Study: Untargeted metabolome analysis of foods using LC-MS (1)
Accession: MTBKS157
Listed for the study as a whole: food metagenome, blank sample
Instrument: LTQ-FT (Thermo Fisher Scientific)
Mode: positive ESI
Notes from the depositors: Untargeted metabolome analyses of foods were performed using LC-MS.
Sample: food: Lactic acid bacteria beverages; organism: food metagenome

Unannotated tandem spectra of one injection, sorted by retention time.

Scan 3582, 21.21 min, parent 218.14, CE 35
84.9330 (31)
144.1176 (3)
158.9279 (100)
169.9413 (2)
199.9998 (7)
200.9815 (5)

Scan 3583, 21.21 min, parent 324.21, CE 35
268.2174 (100)
306.0953 (3)

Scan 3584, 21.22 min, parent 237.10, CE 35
87.0146 (3)
110.8801 (6)
124.9420 (2)
138.9864 (4)
141.1105 (4)
146.1130 (2)
151.1679 (3)
163.0939 (3)
164.9768 (5)
176.8411 (8)
179.1717 (4)
183.1046 (3)
191.1332 (21)
193.2245 (4)
194.9756 (8)
201.0031 (25)
206.8017 (5)
209.1863 (14)
219.0195 (100)
219.9115 (3)
220.9287 (4)
228.2863 (3)

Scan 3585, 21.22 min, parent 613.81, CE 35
324.6784 (27)
330.8159 (7)
332.1509 (5)
360.3146 (21)
367.1108 (34)
379.0903 (43)
433.1848 (20)
437.3666 (6)
441.2363 (9)
443.4359 (25)
451.0367 (29)
452.2972 (55)
488.3598 (100)
489.3514 (35)
492.9759 (7)
514.3856 (37)
537.8597 (76)
547.4183 (11)
567.1738 (11)
576.8822 (46)
595.5468 (73)
604.1552 (56)

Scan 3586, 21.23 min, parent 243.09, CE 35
135.0266 (4)
139.0402 (3)
153.0278 (2)
156.9882 (4)
164.8805 (6)
179.0161 (4)
182.9838 (3)
194.9660 (5)
196.9765 (10)
201.0585 (5)
201.9550 (5)
206.9487 (15)
215.0936 (13)
225.1043 (100)

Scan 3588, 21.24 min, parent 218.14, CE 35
141.0021 (2)
144.0707 (3)
158.9446 (100)
170.0932 (2)
200.0822 (10)
201.0702 (3)

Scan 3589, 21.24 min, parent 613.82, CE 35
186.2336 (9)
271.2815 (30)
271.8988 (13)
278.2582 (9)
297.7363 (5)
362.0010 (39)
365.1223 (20)
375.7495 (12)
388.4553 (14)
391.2668 (8)
398.3563 (20)
433.2243 (11)
442.2411 (100)
443.2952 (34)
451.1187 (20)
473.2906 (25)
477.6899 (8)
485.2938 (7)
497.2126 (12)
514.8304 (15)
522.8149 (35)
524.0481 (11)
565.3262 (30)
577.9777 (12)
595.0407 (45)
596.3467 (12)
605.3677 (17)

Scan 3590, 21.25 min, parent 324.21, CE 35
268.2589 (100)

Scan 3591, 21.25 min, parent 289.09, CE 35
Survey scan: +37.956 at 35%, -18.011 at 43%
126.9915 (6)
144.8882 (9)
162.9646 (4)
166.8930 (2)
169.0064 (4)
171.0468 (4)
174.8592 (2)
181.0335 (2)
183.0035 (5)
189.1125 (3)
192.9889 (4)
199.0017 (11)
206.9720 (2)
208.0170 (12)
211.1066 (4)
217.1681 (3)
222.9225 (6)
225.0231 (6)
227.0695 (2)
229.0305 (5)
235.0209 (4)
240.0677 (2)
240.9493 (13)
243.0684 (7)
247.2286 (3)
253.0262 (31)
261.0123 (5)
271.0301 (100)
279.9609 (39)

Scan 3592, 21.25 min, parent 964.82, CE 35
540.2645 (28)
620.9254 (18)
768.3546 (22)
910.3965 (30)
928.9431 (28)
946.5764 (100)

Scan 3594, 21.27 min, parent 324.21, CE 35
268.1582 (100)
306.0777 (3)

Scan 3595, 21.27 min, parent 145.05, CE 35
84.9314 (3)
98.8706 (16)
126.8725 (100)
